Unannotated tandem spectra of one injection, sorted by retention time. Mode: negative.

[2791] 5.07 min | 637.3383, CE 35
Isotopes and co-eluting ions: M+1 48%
**25-100%** 100.933 112.985 115.920 158.975
**0-25%** 97.867 114.096 120.888 178.889 206.976 317.344

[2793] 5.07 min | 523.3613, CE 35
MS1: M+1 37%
**25-100%** 78.005 90.015 95.937 105.092 105.986 112.985 121.048 194.956 204.179 218.798 311.855 365.830 394.254 469.211

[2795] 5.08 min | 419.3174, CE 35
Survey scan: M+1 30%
**25-100%** 89.024 128.886 148.956 171.158 182.892 232.214 312.792 337.300 357.282 364.435

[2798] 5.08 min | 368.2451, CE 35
**25-100%** 224.076 296.097 324.091
**0-25%** 73.070 83.977 119.029 156.997 170.091 183.049 199.044 266.013 268.065

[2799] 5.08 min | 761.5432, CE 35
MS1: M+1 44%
**25-100%** 168.042 701.521
**0-25%** 88.870 89.968 105.073 106.911 141.173 192.897 212.919 501.696 695.800

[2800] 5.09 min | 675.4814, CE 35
**25-100%** 105.095 144.916 146.869 189.848 235.279 522.572

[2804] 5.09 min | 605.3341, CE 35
**25-100%** 100.933 115.920 158.975
**0-25%** 123.123 125.844 144.152 337.115 340.765 374.205

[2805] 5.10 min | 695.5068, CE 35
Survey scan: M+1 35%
**25-100%** 106.050 147.138 184.879 204.065 208.097 210.821 350.743 370.064 398.874 446.986

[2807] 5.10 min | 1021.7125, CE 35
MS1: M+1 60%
**25-100%** 105.037 118.051 139.907 157.999 201.950 279.230 453.489 454.509 645.668 735.663 945.358

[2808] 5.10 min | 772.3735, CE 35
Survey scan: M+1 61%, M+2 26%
**25-100%** 100.933 115.920 158.975 367.339 462.283 594.382 726.477
**0-25%** 99.883 121.057 125.089 151.055 153.882 167.209 503.385

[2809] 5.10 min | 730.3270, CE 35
**25-100%** 100.934 158.976 462.288 552.337 594.385 684.436
**0-25%** 115.921 167.117 265.323 382.721 460.330 558.353

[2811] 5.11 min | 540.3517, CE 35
**25-100%** 87.081 88.955 304.082 305.837 327.297 340.249

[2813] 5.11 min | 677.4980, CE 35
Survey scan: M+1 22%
**25-100%** 85.886 158.849 272.906 305.777 324.991 454.516 484.745 495.974 556.079 600.437

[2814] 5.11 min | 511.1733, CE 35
**25-100%** 102.956 333.072 465.168
**0-25%** 82.086 112.985 207.207 238.871 238.931 298.885 306.917 388.080 434.964 456.556 474.771

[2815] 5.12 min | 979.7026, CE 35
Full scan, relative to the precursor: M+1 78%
**25-100%** 251.839 299.077 362.037 394.967 436.655 560.321 876.901

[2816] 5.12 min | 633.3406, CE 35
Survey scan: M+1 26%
**25-100%** 147.302 147.312 173.408
**0-25%** 78.375 100.758 105.117 120.233 147.294 147.321 147.330 147.340 153.034 321.503 550.060

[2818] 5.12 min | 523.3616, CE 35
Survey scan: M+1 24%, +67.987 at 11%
**25-100%** 112.985 168.122 241.086 285.066 322.285 411.697 413.720 425.407

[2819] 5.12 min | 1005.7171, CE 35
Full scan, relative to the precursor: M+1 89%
**25-100%** 105.083 138.931 151.151 168.790 170.907 247.033 418.131 761.420 818.839

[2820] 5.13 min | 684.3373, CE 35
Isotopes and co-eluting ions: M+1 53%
**25-100%** 112.985 169.866 424.708 447.218 506.320 638.414

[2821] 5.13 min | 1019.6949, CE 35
**25-100%** 112.126 120.043 131.901 151.117 190.077 286.078 890.953 1012.092 1012.206

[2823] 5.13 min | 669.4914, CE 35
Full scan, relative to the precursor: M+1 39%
**25-100%** 79.022 105.127 105.134 358.193 394.686 428.967 514.387 521.647 543.867 666.499

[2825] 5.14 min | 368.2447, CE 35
**25-100%** 199.045 224.076 268.065 296.097 324.091
**0-25%** 74.041 105.053 156.997 182.817 183.049 246.873 337.076

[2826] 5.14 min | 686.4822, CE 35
**25-100%** 105.056 169.006 180.097 193.160 261.766 266.205 335.062 345.712 508.327 640.423 678.853

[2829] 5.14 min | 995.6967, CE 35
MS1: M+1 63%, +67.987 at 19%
**25-100%** 186.851 243.097 419.860 435.902 440.245

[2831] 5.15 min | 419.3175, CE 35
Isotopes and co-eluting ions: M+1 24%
**25-100%** 89.024 142.895 144.027 148.956 151.128 197.183 319.130 349.797 352.844 357.282

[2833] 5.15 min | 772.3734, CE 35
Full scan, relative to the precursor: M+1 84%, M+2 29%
**25-100%** 100.933 115.920 158.974 230.766 338.216 384.358 462.285 594.381 726.477
**0-25%** 86.870 102.941 118.883 124.070 141.878

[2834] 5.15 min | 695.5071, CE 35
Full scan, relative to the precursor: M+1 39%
**25-100%** 110.987 236.266 279.231 317.239 516.415 630.863

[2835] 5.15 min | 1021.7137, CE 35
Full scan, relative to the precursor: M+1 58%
**25-100%** 104.888 122.141 128.133 130.898 210.066 239.773 360.344 412.422 531.548 575.399 589.345 743.805 896.724

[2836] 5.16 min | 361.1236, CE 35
**25-100%** 61.988
**0-25%** 75.060 207.933 350.424

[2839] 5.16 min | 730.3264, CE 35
**25-100%** 100.934 115.921 158.976 462.287 552.338 594.386 684.435
**0-25%** 153.825 220.250 570.261 687.980

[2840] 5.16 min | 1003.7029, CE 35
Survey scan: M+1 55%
**25-100%** 98.886 124.846 239.811 284.211 321.367 415.857 517.356 538.600 558.154

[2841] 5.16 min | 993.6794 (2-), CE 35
**25-100%** 173.400 173.409
**0-25%** 161.455 178.541 213.538 240.711 246.350 249.677 688.098 743.390 782.206 944.095

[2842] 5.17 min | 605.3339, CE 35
**25-100%** 100.933 115.920 158.974
**0-25%** 86.087 91.032 107.003 153.904 157.185 165.822 208.994 301.901 350.112 354.070 535.348

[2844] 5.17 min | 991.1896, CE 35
**25-100%** 105.058 111.057 132.930 232.925 232.938 239.244 329.867 543.586 633.268 677.732 793.267

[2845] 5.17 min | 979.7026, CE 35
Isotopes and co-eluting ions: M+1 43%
**25-100%** 156.801 178.142 194.200 208.068 228.236 257.911 263.172 279.253 364.666 411.729 467.664 579.769 805.842 913.623

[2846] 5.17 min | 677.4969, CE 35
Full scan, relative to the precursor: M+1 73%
**25-100%** 105.009 111.938 147.976 160.209 316.292 341.761 437.682

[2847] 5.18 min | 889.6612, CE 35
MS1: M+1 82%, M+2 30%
**25-100%** 161.879 168.041 178.804 597.132 699.507 752.064 819.841 829.636 850.071
**0-25%** 101.958 138.981

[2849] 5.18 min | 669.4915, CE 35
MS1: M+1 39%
**25-100%** 116.918 134.993 295.827 490.803

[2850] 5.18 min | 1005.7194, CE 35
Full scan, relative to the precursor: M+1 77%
**25-100%** 103.891 121.111 127.124 127.996 189.156 228.082 241.759 279.232 345.747 454.686 503.270 506.602 834.090 877.237

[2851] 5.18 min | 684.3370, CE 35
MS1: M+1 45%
**25-100%** 84.913 112.985 290.178 390.849 506.320 638.414

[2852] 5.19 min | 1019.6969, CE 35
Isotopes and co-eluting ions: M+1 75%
**25-100%** 113.027 140.926 238.162 945.708

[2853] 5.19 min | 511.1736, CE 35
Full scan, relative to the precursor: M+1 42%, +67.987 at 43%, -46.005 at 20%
**25-100%** 102.956 112.985 238.931 315.060 333.071 465.167
**0-25%** 109.028 238.868 255.710 306.919 377.905 416.669

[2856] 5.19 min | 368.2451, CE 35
**25-100%** 224.076 296.096 324.092
**0-25%** 89.070 104.941 138.096 147.071 181.035 190.230 199.044 225.104 268.066 290.104 362.889

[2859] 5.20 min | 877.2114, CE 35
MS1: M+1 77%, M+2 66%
**25-100%** 165.040 223.027 239.058 239.811 427.899 490.513 567.044 648.770
**0-25%** 91.021 93.897 104.984 178.994

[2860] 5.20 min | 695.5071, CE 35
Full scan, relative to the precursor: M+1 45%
**25-100%** 104.948 219.143 365.056 399.070 490.091

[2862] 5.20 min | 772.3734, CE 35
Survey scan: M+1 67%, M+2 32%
**25-100%** 100.933 115.920 158.974 462.285 594.381 724.064 726.479
**0-25%** 148.073 292.927 360.900 387.998 453.003 459.921 712.136

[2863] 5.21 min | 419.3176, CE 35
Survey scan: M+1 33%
**25-100%** 89.024 148.956 216.943 357.281
**0-25%** 80.029 81.975 105.119 166.971 280.959 366.674 388.187

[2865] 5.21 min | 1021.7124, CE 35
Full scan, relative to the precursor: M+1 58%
**25-100%** 115.139 227.125 293.165 374.879 523.587 571.841 652.933 681.826

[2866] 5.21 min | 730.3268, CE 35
**25-100%** 100.934 158.975 462.288 552.339 594.385 684.435
**0-25%** 105.001 111.852 115.920 157.178 159.985 375.238 561.071 601.428

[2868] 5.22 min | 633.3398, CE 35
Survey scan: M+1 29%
**25-100%** 87.964 103.998 111.925 114.033 117.065 261.080 271.332 285.723 368.406

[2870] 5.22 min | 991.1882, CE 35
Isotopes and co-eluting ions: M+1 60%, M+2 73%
**25-100%** 98.858 101.114 104.015 114.080 126.964 171.054 370.049 441.439 492.446 601.894 777.100

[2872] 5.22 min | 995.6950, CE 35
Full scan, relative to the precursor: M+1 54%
**25-100%** 102.949 105.004 143.820 246.175 257.869 316.099 321.141 408.972 424.667 927.847 927.953

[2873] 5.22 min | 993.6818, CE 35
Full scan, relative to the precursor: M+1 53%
**25-100%** 100.933 120.974 134.851 179.209 301.100 301.709 330.044 355.819 358.009 378.716 436.510 944.902

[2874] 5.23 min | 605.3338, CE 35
**25-100%** 100.933 115.920 158.975
**0-25%** 124.972 205.978 405.372

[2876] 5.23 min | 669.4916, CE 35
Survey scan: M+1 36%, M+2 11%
**25-100%** 100.965 151.901 185.225 274.057 364.957 413.480 417.975 633.226

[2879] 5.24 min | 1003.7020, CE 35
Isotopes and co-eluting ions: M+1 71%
**25-100%** 140.863 189.870 191.828 201.014 470.702

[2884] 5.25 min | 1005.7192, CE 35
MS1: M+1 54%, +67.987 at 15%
**25-100%** 204.236 422.912 590.037 631.425 639.559 897.044 945.861 982.268

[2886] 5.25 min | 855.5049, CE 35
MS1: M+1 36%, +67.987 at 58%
**25-100%** 104.983 112.985 290.997 356.158 358.078 447.507 461.270 479.408 479.742
**0-25%** 95.025 127.063

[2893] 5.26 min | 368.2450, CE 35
**25-100%** 199.044 224.076 296.097 324.091
**0-25%** 62.021 123.029 181.034 236.217 264.065 268.066 349.284

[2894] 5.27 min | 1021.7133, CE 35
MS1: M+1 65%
**25-100%** 102.906 179.073 253.797 486.061 493.350 622.041 777.493

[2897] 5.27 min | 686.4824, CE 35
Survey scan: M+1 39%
**25-100%** 148.182 264.885 360.819 388.064 508.325 543.653 640.420

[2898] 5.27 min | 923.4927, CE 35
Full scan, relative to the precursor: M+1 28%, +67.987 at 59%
**25-100%** 112.985 158.970 237.985 248.959 561.875 567.030
**0-25%** 103.013 104.946 124.944 125.852 136.002 164.893 373.679

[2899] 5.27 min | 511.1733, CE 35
**25-100%** 102.956 315.061 333.072 465.169
**0-25%** 82.968 105.014 112.985 278.088 308.672 327.408 464.071

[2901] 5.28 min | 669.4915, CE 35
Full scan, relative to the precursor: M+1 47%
**25-100%** 143.058 210.757 557.870 634.290

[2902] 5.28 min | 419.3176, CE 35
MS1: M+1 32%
**25-100%** 89.024 148.956 357.282
**0-25%** 266.079 394.283 404.064

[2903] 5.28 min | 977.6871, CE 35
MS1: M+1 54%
**25-100%** 116.931 131.988 137.847 338.867 456.100 652.781

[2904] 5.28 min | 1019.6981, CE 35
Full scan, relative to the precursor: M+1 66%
**25-100%** 101.879 108.093 118.863 174.887 187.008 207.781 345.094 403.742 455.541

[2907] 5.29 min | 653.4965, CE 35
**25-100%** 193.824 300.191 383.794 506.872 530.017 593.521

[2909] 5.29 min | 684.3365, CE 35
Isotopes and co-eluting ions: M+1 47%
**25-100%** 112.985 165.985 266.885 506.319 606.434 638.418
**0-25%** 182.947 241.884 271.309 276.913

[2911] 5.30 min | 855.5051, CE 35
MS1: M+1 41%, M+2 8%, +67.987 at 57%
**25-100%** 112.985 659.510
**0-25%** 101.108 104.981 151.000 172.219 180.972 183.877 207.097 222.118 282.303 295.232 404.917 503.998

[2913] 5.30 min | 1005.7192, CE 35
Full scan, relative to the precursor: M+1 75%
**25-100%** 103.118 194.890 211.890 336.373 471.873 504.084 616.703 632.156 769.574 993.703

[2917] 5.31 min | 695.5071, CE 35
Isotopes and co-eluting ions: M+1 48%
**25-100%** 113.897 143.115 220.160 228.270 244.998 249.017 618.521

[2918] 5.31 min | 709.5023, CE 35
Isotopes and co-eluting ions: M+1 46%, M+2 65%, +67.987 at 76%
**25-100%** 659.515
**0-25%** 98.963 112.985 118.005 154.049 168.043 233.755 308.249 398.810 659.564 704.634

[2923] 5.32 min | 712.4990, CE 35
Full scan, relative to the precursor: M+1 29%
**25-100%** 107.854 139.930 150.990 154.019 193.862 302.294 361.434 583.022 660.515

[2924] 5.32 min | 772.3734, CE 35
**25-100%** 96.959 100.933 115.920 158.975 462.284 594.380 635.196 726.478
**0-25%** 233.824 269.302 299.332 368.335 446.295 722.283

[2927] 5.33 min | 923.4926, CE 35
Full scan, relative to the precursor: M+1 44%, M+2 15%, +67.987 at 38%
**25-100%** 112.985 202.902 866.982
**0-25%** 104.968 136.834 142.933 193.848 210.871 275.771 352.022

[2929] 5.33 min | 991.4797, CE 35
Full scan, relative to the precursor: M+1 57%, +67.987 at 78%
**25-100%** 106.963 106.981 112.985 119.989 987.661

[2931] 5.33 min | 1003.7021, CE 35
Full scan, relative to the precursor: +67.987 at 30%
**25-100%** 112.142 129.105 189.188 215.038 217.938 332.323 380.206 450.007 565.034 685.001 738.042 777.006

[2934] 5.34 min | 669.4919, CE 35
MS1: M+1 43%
**25-100%** 255.231 293.210
**0-25%** 104.953 165.979 242.980 287.833 546.457 606.085

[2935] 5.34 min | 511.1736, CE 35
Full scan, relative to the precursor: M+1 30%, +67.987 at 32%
**25-100%** 102.956 225.999 315.061 333.072 465.168
**0-25%** 112.985 225.183 238.931 260.881 302.002 374.845 411.013 487.585

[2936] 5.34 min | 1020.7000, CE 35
**25-100%** 99.867 196.912 332.213 343.862 377.057 496.936

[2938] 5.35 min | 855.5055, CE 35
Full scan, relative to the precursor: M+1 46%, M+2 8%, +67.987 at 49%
**25-100%** 112.985 180.972 658.240 659.510 811.047
**0-25%** 104.948 114.863 114.869 119.955 172.880 335.764 469.988 811.896

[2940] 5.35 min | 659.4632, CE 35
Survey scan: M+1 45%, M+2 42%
**25-100%** 480.295 481.298 613.395
**0-25%** 137.144 299.737 321.942 327.295 335.197 353.150 375.237 376.240 429.908 463.286

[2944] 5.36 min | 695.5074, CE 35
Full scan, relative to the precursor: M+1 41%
**25-100%** 117.053 281.247 298.202 545.871

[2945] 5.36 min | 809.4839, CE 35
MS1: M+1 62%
**25-100%** 100.933 115.920 158.974 222.148 243.792 254.994 268.195 384.270 443.672 469.653

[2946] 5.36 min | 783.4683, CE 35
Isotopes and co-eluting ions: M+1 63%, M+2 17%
**25-100%** 100.933 115.920 158.974
**0-25%** 100.936 111.959 117.956 160.938 507.110

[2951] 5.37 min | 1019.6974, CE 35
**25-100%** 123.928 142.147 172.209 177.161 531.310 718.886 752.694

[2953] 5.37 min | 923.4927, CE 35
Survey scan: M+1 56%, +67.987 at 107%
**25-100%** 98.003 112.985 181.988 192.090 231.824 273.075 325.922 358.942 405.411 584.148 642.000 725.753 829.595 895.622

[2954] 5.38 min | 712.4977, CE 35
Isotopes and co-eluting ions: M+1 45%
**25-100%** 120.079 123.084 128.031 153.132 200.770 221.245 242.252 260.738 263.704 273.116 660.512

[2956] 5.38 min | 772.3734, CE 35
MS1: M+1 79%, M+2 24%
**25-100%** 100.933 115.920 158.974 462.284 594.380 726.476
**0-25%** 116.132 181.213 257.076 375.237 419.679 567.554

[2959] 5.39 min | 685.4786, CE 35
**25-100%** 112.985 123.150 325.892 351.028 471.969 507.318

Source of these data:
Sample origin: Homo sapiens
Acquired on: Obitrap ID-X Tribrid
Method: HILIC, negative ESI, metabolomics
Time: 2-10 days (fresh, pre-placement)
Material: tibial bone
Decomposition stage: Fresh
Clinical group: deceased body donor
Title: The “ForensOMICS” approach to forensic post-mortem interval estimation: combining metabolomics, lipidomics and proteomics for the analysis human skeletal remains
